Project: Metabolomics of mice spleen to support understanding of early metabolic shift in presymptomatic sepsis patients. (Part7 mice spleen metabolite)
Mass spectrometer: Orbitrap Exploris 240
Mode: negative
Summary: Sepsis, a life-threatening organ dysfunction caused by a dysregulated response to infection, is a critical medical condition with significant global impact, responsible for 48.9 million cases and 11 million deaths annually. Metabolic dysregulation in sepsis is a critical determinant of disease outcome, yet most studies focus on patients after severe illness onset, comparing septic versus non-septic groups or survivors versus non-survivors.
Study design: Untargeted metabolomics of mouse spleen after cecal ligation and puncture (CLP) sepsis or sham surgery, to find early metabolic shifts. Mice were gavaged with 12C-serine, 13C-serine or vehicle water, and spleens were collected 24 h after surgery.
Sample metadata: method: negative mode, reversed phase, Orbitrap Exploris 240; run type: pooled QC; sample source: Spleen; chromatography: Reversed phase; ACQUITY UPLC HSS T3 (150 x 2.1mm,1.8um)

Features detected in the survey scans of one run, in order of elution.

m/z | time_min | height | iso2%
380.015 | 8.11 | 2.2e5 | -
173.909 | 8.11 | 1.3e5 | -
344.038 | 8.11 | 1.2e5 | -
362.049 | 8.11 | 8.1e4 | -
462.889 | 8.11 | 5.8e4 | -
390.044 | 8.12 | 2.8e5 | -
227.165 | 8.12 | 1.5e5 | -
334.010 | 8.12 | 1.4e5 | -
346.054 | 8.12 | 1.4e5 | -
382.012 | 8.12 | 7.9e4 | -
394.085 | 8.12 | 6.6e4 | -
336.026 | 8.13 | 9.2e4 | -
411.305 | 8.14 | 1.2e5 | -
219.951 | 8.14 | 6.7e4 | -
670.780 | 8.16 | 7.8e4 | -
456.862 | 8.17 | 1.7e5 | -
102.934 | 8.17 | 7.3e4 | -
187.889 | 8.17 | 6.8e4 | -
223.901 | 8.17 | 6.7e4 | -
271.929 | 8.17 | 6.5e4 | -
144.923 | 8.19 | 5.2e5 | -
119.908 | 8.19 | 1.9e5 | -
169.925 | 8.19 | 1.7e5 | -
158.908 | 8.19 | 1.7e5 | -
98.939 | 8.19 | 9.0e4 | -
134.895 | 8.19 | 8.4e4 | -
163.897 | 8.19 | 8.1e4 | -
439.889 | 8.19 | 5.4e4 | -
234.924 | 8.20 | 3.6e5 | -
289.934 | 8.20 | 1.5e5 | -
245.887 | 8.20 | 6.0e4 | -
488.829 | 8.20 | 5.8e4 | -
133.907 | 8.22 | 1.1e5 | -
219.951 | 8.22 | 6.5e4 | -
242.082 | 8.22 | 5.5e4 | -
540.822 | 8.23 | 2.4e5 | -
618.764 | 8.23 | 2.2e5 | -
312.851 | 8.23 | 9.2e4 | -
394.889 | 8.24 | 5.2e5 | -
194.082 | 8.24 | 3.6e5 | -
353.849 | 8.24 | 6.4e4 | -
310.857 | 8.24 | 5.8e4 | -
236.929 | 8.25 | 1.0e5 | -
792.690 | 8.25 | 7.9e4 | -
476.776 | 8.26 | 1.8e5 | -
223.900 | 8.26 | 7.9e4 | -
598.854 | 8.26 | 5.7e4 | -
602.793 | 8.27 | 1.0e5 | -
530.866 | 8.27 | 7.4e4 | -
470.979 | 8.28 | 2.0e5 | -
456.006 | 8.28 | 1.1e5 | -
443.831 | 8.28 | 1.1e5 | -
525.989 | 8.28 | 8.2e4 | -
444.022 | 8.28 | 7.6e4 | -
437.943 | 8.28 | 7.2e4 | -
514.894 | 8.28 | 6.3e4 | -
209.923 | 8.28 | 5.8e4 | -
250.884 | 8.28 | 5.7e4 | -
192.993 | 8.30 | 3.8e5 | -
440.886 | 8.30 | 7.4e4 | -
206.855 | 8.30 | 6.4e4 | -
326.830 | 8.31 | 3.2e5 | -
508.874 | 8.31 | 5.5e4 | -
149.887 | 8.32 | 2.4e5 | -
240.872 | 8.32 | 1.0e5 | -
686.752 | 8.32 | 1.0e5 | -
620.764 | 8.32 | 1.0e5 | -
102.934 | 8.32 | 7.3e4 | -
601.762 | 8.32 | 5.4e4 | -
123.902 | 8.34 | 1.7e5 | -
476.831 | 8.34 | 5.5e4 | -
167.928 | 8.35 | 5.3e5 | -
201.889 | 8.35 | 3.4e5 | -
205.840 | 8.35 | 2.3e5 | -
101.941 | 8.35 | 2.3e5 | -
207.837 | 8.35 | 2.3e5 | -
157.899 | 8.35 | 1.8e5 | -
279.906 | 8.35 | 1.5e5 | -
252.916 | 8.35 | 1.1e5 | -
161.850 | 8.35 | 9.3e4 | -
293.885 | 8.35 | 8.3e4 | -
213.873 | 8.35 | 7.9e4 | -
371.901 | 8.35 | 7.8e4 | -
228.846 | 8.36 | 1.5e5 | -
159.897 | 8.36 | 9.4e4 | -
123.878 | 8.36 | 7.8e4 | -
122.894 | 8.36 | 6.9e4 | -
610.810 | 8.36 | 5.5e4 | -
471.837 | 8.37 | 6.6e4 | -
170.910 | 8.38 | 1.3e5 | -
222.950 | 8.38 | 6.5e4 | -
164.895 | 8.39 | 5.6e4 | -
185.845 | 8.40 | 1.6e5 | -
297.827 | 8.40 | 7.4e4 | -
343.260 | 8.41 | 2.9e5 | -
253.919 | 8.42 | 1.4e5 | -
151.884 | 8.42 | 8.6e4 | -
188.888 | 8.42 | 6.0e4 | -
326.903 | 8.44 | 4.2e5 | -
328.213 | 8.44 | 1.7e5 | -
